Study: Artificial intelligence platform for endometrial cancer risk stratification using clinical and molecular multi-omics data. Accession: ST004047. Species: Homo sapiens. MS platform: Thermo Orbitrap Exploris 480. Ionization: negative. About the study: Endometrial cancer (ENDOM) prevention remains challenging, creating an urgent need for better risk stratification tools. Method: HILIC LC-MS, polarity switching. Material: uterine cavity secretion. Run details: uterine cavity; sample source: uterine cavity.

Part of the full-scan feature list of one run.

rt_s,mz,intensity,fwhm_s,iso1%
62,141.017,4.3e6,33,-
63,112.999,1.5e7,9,4
63,134.061,3.9e6,17,-
63,196.011,4.4e6,18,-
64,101.024,5.6e6,5,-
65,80.965,1.0e7,3,-
65,445.332,5.4e6,20,-
65,80.917,4.6e6,13,-
67,119.976,4.6e7,58,-
67,116.929,3.3e7,48,-
67,117.929,3.8e6,16,-
67,163.018,1.6e8,12,-
67,136.007,1.4e8,12,3
67,80.965,1.6e7,7,-
67,79.957,1.1e7,16,-
69,349.026,7.3e6,10,10
69,165.014,7.3e6,13,7
69,138.003,6.3e6,12,-
69,121.030,4.3e6,6,-
70,164.022,7.4e6,13,13
71,111.020,8.4e7,13,5
71,101.024,1.4e7,15,6
71,273.171,4.7e6,12,-
73,115.076,1.0e7,18,-
77,273.034,5.8e6,19,-
81,87.009,7.8e6,5,-
86,75.009,1.3e7,17,-
86,103.004,6.6e6,11,-
87,87.009,1.0e7,4,-
87,99.009,1.1e7,9,-
87,134.047,4.0e6,41,7
88,183.030,5.7e7,9,9
88,122.976,3.6e7,34,-
88,170.997,8.6e6,13,4
88,139.040,7.5e6,9,9
88,100.934,4.1e6,85,-
89,750.545,4.0e6,13,-
90,121.030,3.4e7,23,8
90,165.056,1.1e7,22,-
90,748.529,6.2e6,12,47
91,593.479,4.7e6,24,-
91,87.009,1.4e7,5,-
92,89.024,9.4e6,70,5
92,101.061,6.1e6,11,-
92,103.004,6.0e6,9,-
92,270.208,4.5e6,11,15
93,746.514,7.1e6,10,45
93,868.608,6.8e6,12,54
93,866.591,5.7e6,14,51
95,723.517,4.2e6,11,28
95,87.009,3.1e7,4,-
95,94.981,1.3e7,7,-
96,124.007,4.0e6,13,-
96,206.024,4.0e6,21,-
97,722.514,8.4e6,11,-
97,864.576,7.4e6,13,55
97,113.024,7.1e6,32,-
97,122.976,3.6e7,44,-
97,790.539,4.6e6,13,-
103,161.046,3.8e6,30,9
104,87.009,1.0e8,24,4
104,840.575,1.7e7,15,55
104,766.539,1.0e7,16,47
105,166.018,5.1e6,23,-
106,137.987,4.1e6,35,-
111,197.032,5.5e6,13,8
112,119.976,2.9e7,12,-
116,768.554,4.4e6,17,43
117,842.590,7.9e6,17,53
117,844.607,4.1e6,16,47
121,119.976,2.4e7,23,-
121,116.929,1.2e7,4,-
121,224.023,9.9e6,35,9
122,242.176,8.2e7,9,14
122,87.009,7.3e7,7,4
122,121.030,4.3e6,11,-
123,113.024,5.9e6,9,-
128,816.576,2.1e7,13,51
128,742.539,1.2e7,17,47
128,126.905,4.7e6,6,-
129,141.017,4.8e6,30,-
132,113.024,6.7e6,10,-
134,124.991,4.3e6,5,-
134,117.056,1.2e7,8,6
134,116.929,1.1e7,17,-
136,94.925,4.6e6,3,-
136,92.928,4.2e6,3,-
138,792.531,7.1e6,10,50
139,228.028,8.5e6,27,9
140,181.000,8.5e6,44,6
140,467.375,4.2e6,9,35
142,108.902,4.3e6,19,-
142,94.925,1.2e7,6,-
142,134.895,1.1e7,10,-
144,92.928,1.7e7,11,-
144,353.161,1.1e7,18,21
146,134.895,1.0e7,3,-
146,269.091,7.1e6,13,9
155,134.895,9.4e6,8,-
156,92.928,1.3e7,5,-
